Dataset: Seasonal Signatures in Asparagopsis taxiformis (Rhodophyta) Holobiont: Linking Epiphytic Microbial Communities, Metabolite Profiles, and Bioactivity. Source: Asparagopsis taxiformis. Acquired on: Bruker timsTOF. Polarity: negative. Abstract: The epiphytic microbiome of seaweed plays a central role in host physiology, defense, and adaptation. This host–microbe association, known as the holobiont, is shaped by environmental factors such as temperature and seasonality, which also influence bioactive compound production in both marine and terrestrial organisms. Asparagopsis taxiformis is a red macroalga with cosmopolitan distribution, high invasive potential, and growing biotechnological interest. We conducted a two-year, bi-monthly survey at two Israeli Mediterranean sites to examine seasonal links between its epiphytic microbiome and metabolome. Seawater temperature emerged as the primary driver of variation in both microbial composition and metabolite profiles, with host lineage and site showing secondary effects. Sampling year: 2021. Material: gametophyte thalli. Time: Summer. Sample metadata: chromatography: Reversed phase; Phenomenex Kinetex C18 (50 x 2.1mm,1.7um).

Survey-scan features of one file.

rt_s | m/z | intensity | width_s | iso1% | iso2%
283 | 230.912 | 1.8e3 | 7 | - | -
284 | 322.806 | 3.2e3 | 39 | - | -
284 | 390.746 | 3.1e3 | 11 | - | -
284 | 306.827 | 2.7e3 | 15 | - | -
284 | 348.839 | 2.2e3 | 11 | - | -
284 | 392.745 | 1.3e3 | 9 | - | -
285 | 472.670 | 3.3e3 | 9 | - | -
285 | 388.748 | 3.3e3 | 10 | - | -
285 | 228.914 | 2.2e3 | 9 | - | -
286 | 470.673 | 4.9e3 | 11 | - | -
286 | 308.823 | 1.6e3 | 5 | - | -
287 | 242.176 | 3.8e3 | 9 | - | -
288 | 151.040 | 2.8e3 | 17 | - | -
288 | 320.809 | 2.5e3 | 37 | - | -
288 | 456.742 | 1.6e3 | 8 | - | -
290 | 467.673 | 6.7e3 | 8 | - | -
290 | 465.674 | 4.2e3 | 8 | - | -
292 | 469.672 | 4.2e3 | 8 | - | -
292 | 356.845 | 1.3e3 | 5 | - | -
293 | 324.727 | 4.9e3 | 20 | - | -
293 | 354.847 | 1.8e3 | 6 | - | -
293 | 195.139 | 1.6e3 | 7 | - | -
293 | 144.965 | 1.6e3 | 13 | - | -
294 | 116.893 | 1.6e3 | 10 | - | -
294 | 162.960 | 1.2e3 | 30 | - | -
295 | 372.754 | 3.4e3 | 13 | - | -
295 | 370.756 | 1.5e3 | 9 | - | -
297 | 374.752 | 3.0e3 | 15 | - | -
297 | 332.719 | 2.1e3 | 20 | - | -
297 | 376.726 | 1.2e3 | 10 | - | -
298 | 314.816 | 3.7e3 | 25 | - | -
298 | 554.674 | 1.4e3 | 12 | - | -
298 | 252.751 | 1.4e3 | 27 | - | -
299 | 316.814 | 2.4e3 | 27 | - | -
299 | 312.821 | 2.1e3 | 84 | - | -
299 | 386.827 | 1.6e3 | 29 | - | -
300 | 596.622 | 2.5e3 | 16 | - | -
300 | 344.917 | 2.4e3 | 8 | - | -
300 | 556.673 | 1.5e3 | 9 | - | -
300 | 500.683 | 1.4e3 | 9 | - | -
302 | 598.620 | 4.7e3 | 14 | - | -
302 | 602.616 | 2.5e3 | 14 | - | -
302 | 430.828 | 2.5e3 | 11 | - | -
302 | 154.124 | 2.0e3 | 8 | - | -
302 | 422.689 | 2.0e3 | 16 | - | -
302 | 346.777 | 1.8e3 | 10 | - | -
302 | 388.826 | 1.7e3 | 24 | - | -
303 | 600.618 | 5.6e3 | 14 | - | -
303 | 688.635 | 2.1e3 | 7 | - | -
303 | 686.636 | 1.9e3 | 8 | - | -
303 | 180.842 | 1.6e3 | 48 | - | -
305 | 318.761 | 5.5e3 | 67 | - | -
306 | 372.837 | 2.6e3 | 9 | - | -
306 | 178.844 | 1.9e3 | 81 | - | -
306 | 140.919 | 1.7e3 | 47 | - | -
307 | 374.835 | 5.1e3 | 8 | - | -
307 | 376.832 | 2.7e3 | 11 | - | -
307 | 570.689 | 1.4e3 | 8 | - | -
309 | 564.597 | 6.2e3 | 9 | - | -
309 | 562.599 | 6.0e3 | 11 | - | -
309 | 566.595 | 3.4e3 | 11 | - | -
309 | 480.676 | 2.2e3 | 16 | - | -
309 | 270.880 | 2.1e3 | 22 | - | -
310 | 138.940 | 3.5e3 | 13 | - | -
310 | 560.601 | 3.2e3 | 9 | - | -
310 | 140.938 | 3.1e3 | 12 | - | -
310 | 442.728 | 2.0e3 | 5 | - | -
310 | 299.044 | 2.0e3 | 40 | - | -
310 | 484.671 | 1.8e3 | 12 | - | -
310 | 126.922 | 1.8e3 | 8 | - | -
311 | 242.830 | 2.4e3 | 17 | - | -
311 | 280.911 | 1.8e3 | 17 | - | -
311 | 496.754 | 1.7e3 | 10 | - | -
313 | 348.736 | 1.4e3 | 6 | - | -
314 | 324.755 | 6.6e3 | 67 | - | -
314 | 498.751 | 3.2e3 | 27 | - | -
314 | 436.806 | 2.2e3 | 12 | - | -
314 | 438.803 | 2.0e3 | 10 | - | -
314 | 560.668 | 1.4e3 | 5 | - | -
315 | 500.749 | 3.1e3 | 22 | - | -
315 | 282.909 | 1.9e3 | 15 | - | -
315 | 558.673 | 1.6e3 | 6 | - | -
315 | 274.821 | 1.2e3 | 9 | - | -
316 | 613.579 | 6.5e3 | 8 | - | -
316 | 375.674 | 4.8e3 | 27 | - | -
316 | 230.831 | 3.6e3 | 37 | - | -
316 | 241.075 | 2.2e3 | 37 | - | -
316 | 607.584 | 1.8e3 | 5 | - | -
316 | 301.052 | 1.4e3 | 17 | - | -
316 | 329.233 | 1.4e3 | 8 | - | -
316 | 502.748 | 1.3e3 | 9 | - | -
318 | 261.060 | 3.3e3 | 29 | - | -
318 | 432.694 | 2.1e3 | 33 | - | -
318 | 430.695 | 1.6e3 | 16 | - | -
318 | 308.759 | 1.6e3 | 20 | - | -
319 | 360.930 | 4.2e3 | 9 | - | -
319 | 456.742 | 3.8e3 | 6 | - | -
319 | 450.748 | 3.5e3 | 10 | - | -
319 | 451.749 | 3.2e3 | 7 | - | -
319 | 390.683 | 1.9e3 | 21 | - | -
320 | 356.934 | 4.0e3 | 10 | - | -
320 | 226.835 | 3.6e3 | 40 | - | -
320 | 307.155 | 3.5e3 | 9 | - | -
320 | 195.175 | 2.4e3 | 5 | - | -
320 | 360.857 | 2.2e3 | 7 | - | -
320 | 310.758 | 1.7e3 | 26 | - | -
320 | 528.788 | 1.5e3 | 20 | - | -
321 | 187.954 | 2.1e3 | 5 | - | -
321 | 390.747 | 1.8e3 | 7 | - | -
321 | 142.917 | 1.8e3 | 57 | - | -
321 | 204.913 | 1.7e3 | 51 | - | -
321 | 434.691 | 1.5e3 | 26 | - | -
323 | 266.898 | 3.3e3 | 7 | - | -
323 | 208.062 | 3.0e3 | 10 | - | -
323 | 440.901 | 1.9e3 | 5 | - | -
323 | 526.794 | 1.9e3 | 26 | - | -
323 | 388.750 | 1.8e3 | 5 | - | -
323 | 185.956 | 1.7e3 | 5 | - | -
324 | 625.515 | 3.0e3 | 7 | - | -
325 | 221.067 | 3.5e3 | 32 | - | -
325 | 498.126 | 3.4e3 | 10 | - | -
325 | 623.517 | 3.0e3 | 7 | - | -
325 | 627.513 | 1.4e3 | 5 | - | -
325 | 124.924 | 1.2e3 | 8 | - | -
325 | 498.844 | 1.2e3 | 7 | - | -
326 | 636.600 | 6.7e3 | 7 | - | -
326 | 333.210 | 5.9e3 | 11 | - | -
326 | 634.602 | 3.9e3 | 7 | - | -
326 | 440.181 | 3.8e3 | 9 | - | -
326 | 500.124 | 3.7e3 | 8 | - | -
326 | 243.844 | 1.6e3 | 6 | - | -
327 | 638.598 | 6.6e3 | 9 | - | -
327 | 640.595 | 4.1e3 | 9 | - | -
327 | 426.731 | 3.5e3 | 7 | - | -
327 | 420.737 | 3.4e3 | 10 | - | -
327 | 476.765 | 3.3e3 | 5 | - | -
327 | 478.762 | 2.9e3 | 7 | - | -
327 | 421.738 | 2.5e3 | 5 | - | -
329 | 482.673 | 4.7e3 | 8 | - | -
329 | 424.668 | 4.2e3 | 9 | - | -
329 | 484.671 | 3.6e3 | 11 | - | -
329 | 426.665 | 3.3e3 | 9 | - | -
329 | 310.771 | 1.6e3 | 8 | - | -
329 | 312.769 | 1.6e3 | 8 | - | -
329 | 372.754 | 1.2e3 | 9 | - | -
330 | 480.675 | 4.1e3 | 8 | - | -
330 | 315.158 | 4.0e3 | 7 | - | -
330 | 270.826 | 3.6e3 | 10 | - | -
330 | 472.654 | 2.2e3 | 6 | - | -
330 | 568.592 | 1.8e3 | 9 | - | -
332 | 266.830 | 4.0e3 | 9 | - | -
332 | 566.594 | 3.0e3 | 20 | - | -
332 | 642.508 | 2.5e3 | 6 | - | -
332 | 528.662 | 2.5e3 | 9 | - | -
332 | 640.510 | 1.7e3 | 6 | - | -
332 | 644.505 | 1.5e3 | 6 | - | -
332 | 528.794 | 1.3e3 | 16 | - | -
333 | 374.728 | 4.5e3 | 21 | - | -
335 | 454.654 | 5.0e3 | 11 | - | -
335 | 407.896 | 4.5e3 | 9 | - | -
335 | 352.722 | 4.4e3 | 9 | - | -
335 | 456.653 | 3.8e3 | 14 | - | -
335 | 488.597 | 3.7e3 | 8 | - | -
335 | 372.731 | 3.7e3 | 24 | - | -
335 | 671.503 | 3.6e3 | 11 | - | -
335 | 452.657 | 3.1e3 | 11 | - | -
335 | 673.501 | 3.0e3 | 12 | - | -
335 | 669.504 | 2.8e3 | 7 | - | -
335 | 370.045 | 2.3e3 | 6 | - | -
335 | 368.048 | 2.3e3 | 6 | - | -
335 | 794.412 | 2.2e3 | 9 | - | -
335 | 376.726 | 2.0e3 | 29 | - | -
335 | 840.399 | 1.8e3 | 14 | - | -
335 | 792.415 | 1.8e3 | 7 | - | -
335 | 796.411 | 1.7e3 | 7 | - | -
335 | 842.397 | 1.7e3 | 7 | - | -
336 | 289.832 | 1.8e3 | 6 | - | -
338 | 500.683 | 5.4e3 | 7 | - | -
338 | 498.685 | 3.9e3 | 7 | - | -
338 | 502.681 | 3.5e3 | 7 | - | -
338 | 390.922 | 3.3e3 | 11 | - | -
338 | 392.920 | 1.5e3 | 6 | - | -
339 | 242.830 | 6.3e3 | 10 | - | -
339 | 359.991 | 6.0e3 | 7 | - | -
339 | 357.993 | 5.8e3 | 7 | - | -
339 | 422.876 | 5.5e3 | 6 | - | -
339 | 418.881 | 5.3e3 | 7 | - | -
339 | 246.826 | 5.2e3 | 12 | - | -
339 | 402.747 | 5.2e3 | 15 | - | -
339 | 564.596 | 4.6e3 | 21 | - | -
339 | 387.854 | 4.4e3 | 7 | - | -
339 | 562.598 | 3.9e3 | 15 | - | -
339 | 442.678 | 2.5e3 | 6 | - | -
339 | 398.750 | 2.2e3 | 12 | - | -
339 | 560.601 | 2.0e3 | 21 | - | -
339 | 582.648 | 2.0e3 | 17 | - | -
339 | 164.899 | 1.9e3 | 127 | - | -
339 | 126.921 | 1.5e3 | 25 | - | -
339 | 584.644 | 1.2e3 | 14 | - | -
339 | 160.922 | 1.2e3 | 8 | - | -
341 | 414.682 | 6.8e3 | 31 | - | -
341 | 888.345 | 4.7e3 | 12 | - | -
341 | 882.352 | 4.6e3 | 15 | - | -
341 | 842.358 | 4.5e3 | 9 | - | -
341 | 834.367 | 4.1e3 | 10 | - | -
341 | 504.598 | 2.7e3 | 9 | - | -
341 | 416.901 | 1.8e3 | 9 | - | -
341 | 502.855 | 1.2e3 | 12 | - | -
342 | 886.348 | 7.0e3 | 13 | - | -
342 | 387.765 | 6.1e3 | 7 | - | -
342 | 549.615 | 5.3e3 | 7 | - | -
342 | 500.641 | 4.0e3 | 16 | - | -
342 | 498.643 | 3.6e3 | 7 | - | -
342 | 618.507 | 3.2e3 | 8 | - | -
342 | 553.610 | 3.0e3 | 7 | - | -
342 | 494.640 | 2.2e3 | 21 | - | -
342 | 420.714 | 2.2e3 | 12 | - | -
342 | 338.752 | 2.1e3 | 50 | - | -
342 | 336.754 | 1.9e3 | 8 | - | -
342 | 616.509 | 1.8e3 | 6 | - | -
342 | 880.355 | 1.7e3 | 9 | - | -
342 | 345.209 | 1.4e3 | 6 | - | -
344 | 630.591 | 6.3e3 | 19 | - | -
344 | 402.706 | 5.9e3 | 13 | - | -
344 | 471.686 | 5.8e3 | 7 | - | -
344 | 624.598 | 5.7e3 | 21 | 62 | -
344 | 467.690 | 5.3e3 | 9 | - | -
344 | 551.613 | 5.2e3 | 7 | - | -
344 | 389.762 | 5.1e3 | 7 | - | -
344 | 404.703 | 4.4e3 | 12 | - | -
344 | 547.616 | 3.6e3 | 6 | - | -
344 | 400.707 | 2.6e3 | 13 | - | -
344 | 632.589 | 2.5e3 | 20 | - | -
344 | 623.601 | 1.6e3 | 12 | - | -
344 | 162.901 | 1.6e3 | 27 | - | -
345 | 540.676 | 2.0e3 | 6 | - | -
346 | 452.745 | 4.6e3 | 7 | - | -
346 | 674.496 | 4.3e3 | 16 | 42 | -
346 | 454.743 | 3.9e3 | 7 | - | -
346 | 672.498 | 1.9e3 | 13 | - | -
346 | 680.492 | 1.8e3 | 12 | - | -
348 | 676.493 | 5.4e3 | 15 | 28 | 77
348 | 580.697 | 2.8e3 | 28 | - | -
348 | 582.695 | 2.5e3 | 27 | - | -
348 | 458.654 | 2.5e3 | 9 | - | -
348 | 460.654 | 2.4e3 | 6 | - | -
348 | 397.817 | 2.0e3 | 6 | - | -
349 | 492.844 | 5.7e3 | 9 | - | -
349 | 494.842 | 3.4e3 | 7 | - | -
349 | 490.845 | 3.1e3 | 9 | - | -
349 | 608.635 | 2.8e3 | 16 | - | -
349 | 390.746 | 2.2e3 | 16 | - | -
349 | 388.749 | 2.0e3 | 9 | - | -
349 | 682.505 | 1.8e3 | 11 | - | -
349 | 532.726 | 1.7e3 | 9 | - | -
349 | 405.811 | 1.6e3 | 19 | - | -
351 | 930.338 | 5.6e3 | 11 | - | -
351 | 934.334 | 5.6e3 | 9 | - | -
351 | 550.586 | 5.4e3 | 16 | - | -
351 | 498.789 | 4.1e3 | 7 | - | -
351 | 174.841 | 3.9e3 | 174 | - | -
351 | 500.786 | 3.7e3 | 7 | - | -
351 | 470.655 | 2.9e3 | 12 | - | -
351 | 423.958 | 2.8e3 | 9 | - | -
351 | 928.340 | 2.7e3 | 7 | - | -
351 | 936.333 | 2.5e3 | 9 | - | -
351 | 662.497 | 1.9e3 | 15 | - | -
351 | 424.671 | 1.5e3 | 6 | - | -
351 | 161.100 | 1.5e3 | 18 | - | -
351 | 284.741 | 1.4e3 | 21 | - | -
352 | 590.580 | 6.8e3 | 11 | - | -
352 | 406.807 | 6.5e3 | 21 | 33 | 93
352 | 596.575 | 6.2e3 | 10 | - | -
352 | 311.186 | 4.6e3 | 8 | - | -
352 | 170.845 | 4.0e3 | 200 | - | -
352 | 502.640 | 3.0e3 | 26 | - | -
352 | 666.493 | 2.9e3 | 10 | - | -
352 | 664.495 | 2.9e3 | 10 | - | -
352 | 684.503 | 2.0e3 | 9 | - | -
352 | 504.637 | 1.6e3 | 24 | - | -
354 | 568.575 | 5.3e3 | 7 | - | -
354 | 566.576 | 4.8e3 | 7 | - | -
354 | 314.815 | 3.7e3 | 7 | - | -
354 | 573.686 | 3.3e3 | 5 | - | -
354 | 572.685 | 3.2e3 | 7 | - | -
354 | 606.637 | 3.0e3 | 21 | - | -
354 | 564.579 | 2.9e3 | 7 | - | -
354 | 570.571 | 2.4e3 | 7 | - | -
354 | 312.822 | 2.4e3 | 50 | - | -
354 | 332.840 | 1.8e3 | 28 | - | -
354 | 342.748 | 1.6e3 | 35 | - | -
354 | 138.875 | 1.5e3 | 44 | - | -
355 | 621.653 | 3.1e3 | 19 | - | -
355 | 418.916 | 2.9e3 | 11 | - | -
356 | 514.699 | 4.6e3 | 10 | - | -
356 | 512.701 | 3.4e3 | 9 | - | -
356 | 334.838 | 2.6e3 | 27 | - | -
356 | 138.940 | 1.6e3 | 12 | - | -
358 | 541.660 | 2.6e3 | 6 | - | -
358 | 500.683 | 1.7e3 | 5 | - | -
359 | 600.497 | 4.1e3 | 5 | - | -
359 | 516.645 | 2.3e3 | 7 | - | -
359 | 514.647 | 2.2e3 | 6 | - | -
359 | 303.844 | 1.5e3 | 5 | - | -
360 | 290.766 | 3.4e3 | 95 | - | -
360 | 720.643 | 2.9e3 | 7 | - | -
360 | 297.243 | 2.8e3 | 19 | - | -
360 | 596.663 | 2.6e3 | 21 | - | -
360 | 391.296 | 2.0e3 | 14 | - | -
360 | 722.641 | 1.9e3 | 5 | - | -
360 | 598.661 | 1.9e3 | 12 | - | -
360 | 439.828 | 1.9e3 | 5 | - | -
360 | 718.646 | 1.8e3 | 7 | - | -
360 | 594.666 | 1.4e3 | 17 | - | -
361 | 608.604 | 4.2e3 | 13 | 58 | -
361 | 370.774 | 3.7e3 | 7 | - | -
361 | 372.772 | 3.3e3 | 8 | - | -
361 | 101.061 | 2.4e3 | 5 | - | -
361 | 646.605 | 2.0e3 | 11 | - | -
361 | 552.678 | 1.9e3 | 21 | - | -
361 | 374.768 | 1.5e3 | 5 | - | -
361 | 288.738 | 1.3e3 | 26 | - | -
363 | 644.608 | 6.6e3 | 17 | - | -
363 | 290.816 | 5.2e3 | 13 | - | -
363 | 292.814 | 4.8e3 | 15 | - | -
363 | 476.870 | 3.2e3 | 9 | - | -
363 | 637.617 | 2.2e3 | 17 | - | -
363 | 616.595 | 1.3e3 | 8 | - | -
363 | 710.502 | 1.3e3 | 9 | - | -
365 | 272.882 | 6.7e3 | 7 | - | -
365 | 490.758 | 6.5e3 | 9 | - | -
365 | 270.884 | 4.6e3 | 7 | - | -
365 | 488.760 | 4.4e3 | 10 | - | -
365 | 418.661 | 4.1e3 | 36 | - | -
365 | 227.129 | 4.0e3 | 7 | - | -
365 | 714.528 | 3.2e3 | 17 | - | -
365 | 428.740 | 3.1e3 | 7 | - | -
365 | 255.160 | 2.8e3 | 11 | - | -
365 | 516.658 | 2.8e3 | 11 | - | -
365 | 474.745 | 2.5e3 | 9 | - | -
365 | 712.531 | 2.5e3 | 19 | - | -
365 | 654.627 | 1.9e3 | 11 | - | -
367 | 430.737 | 3.9e3 | 7 | - | -
367 | 706.505 | 3.7e3 | 15 | - | -
367 | 265.147 | 3.3e3 | 7 | - | -
367 | 254.871 | 3.3e3 | 7 | - | -
367 | 470.757 | 2.8e3 | 10 | - | -
367 | 708.502 | 2.5e3 | 17 | - | -
367 | 396.817 | 1.7e3 | 10 | - | -
368 | 194.082 | 4.7e3 | 7 | - | -
368 | 704.507 | 2.9e3 | 15 | - | -
368 | 618.666 | 2.1e3 | 11 | - | -
368 | 702.510 | 1.6e3 | 9 | - | -
368 | 616.672 | 1.5e3 | 14 | - | -
370 | 205.160 | 3.3e3 | 7 | - | -
372 | 602.599 | 6.7e3 | 13 | - | -
372 | 382.742 | 5.9e3 | 9 | - | -
372 | 327.948 | 5.8e3 | 9 | - | -
372 | 512.660 | 5.4e3 | 7 | - | -
372 | 141.017 | 5.3e3 | 13 | - | -
372 | 376.749 | 5.2e3 | 9 | - | -
372 | 604.596 | 5.0e3 | 13 | - | -
372 | 220.910 | 4.4e3 | 11 | - | -
372 | 117.929 | 4.1e3 | 13 | - | -
372 | 368.727 | 3.8e3 | 7 | - | -
372 | 218.912 | 3.8e3 | 11 | - | -
372 | 145.051 | 3.7e3 | 15 | - | -
372 | 362.733 | 3.6e3 | 7 | - | -
372 | 234.907 | 3.6e3 | 19 | - | -
372 | 540.684 | 3.6e3 | 7 | - | -
372 | 236.905 | 3.4e3 | 15 | - | -
372 | 560.606 | 3.3e3 | 9 | - | -
372 | 340.750 | 3.0e3 | 53 | - | -
372 | 514.660 | 2.7e3 | 11 | - | -
372 | 426.748 | 2.4e3 | 9 | - | -
372 | 422.657 | 2.0e3 | 22 | - | -
372 | 114.934 | 1.8e3 | 16 | - | -
372 | 241.217 | 1.6e3 | 25 | - | -
374 | 228.932 | 6.9e3 | 122 | - | -
374 | 568.506 | 5.3e3 | 7 | - | -
374 | 600.601 | 5.2e3 | 13 | - | -
374 | 576.498 | 5.0e3 | 7 | - | -
374 | 242.830 | 4.9e3 | 12 | - | -
374 | 246.826 | 4.6e3 | 11 | - | -
374 | 206.155 | 4.3e3 | 7 | - | -
374 | 420.659 | 3.6e3 | 37 | - | -
374 | 546.746 | 3.2e3 | 10 | - | -
374 | 716.526 | 2.9e3 | 27 | - | -
374 | 598.605 | 2.3e3 | 11 | - | -
374 | 353.142 | 1.8e3 | 9 | - | -
374 | 580.668 | 1.8e3 | 10 | - | -
374 | 548.745 | 1.7e3 | 7 | - | -
374 | 596.647 | 1.2e3 | 16 | - | -
376 | 292.192 | 5.7e3 | 7 | - | -
376 | 394.740 | 3.8e3 | 7 | - | -
376 | 396.738 | 3.8e3 | 7 | - | -
376 | 296.760 | 3.4e3 | 88 | - | -
376 | 318.743 | 2.8e3 | 8 | - | -
376 | 728.544 | 2.7e3 | 8 | - | -
376 | 726.546 | 2.6e3 | 7 | - | -
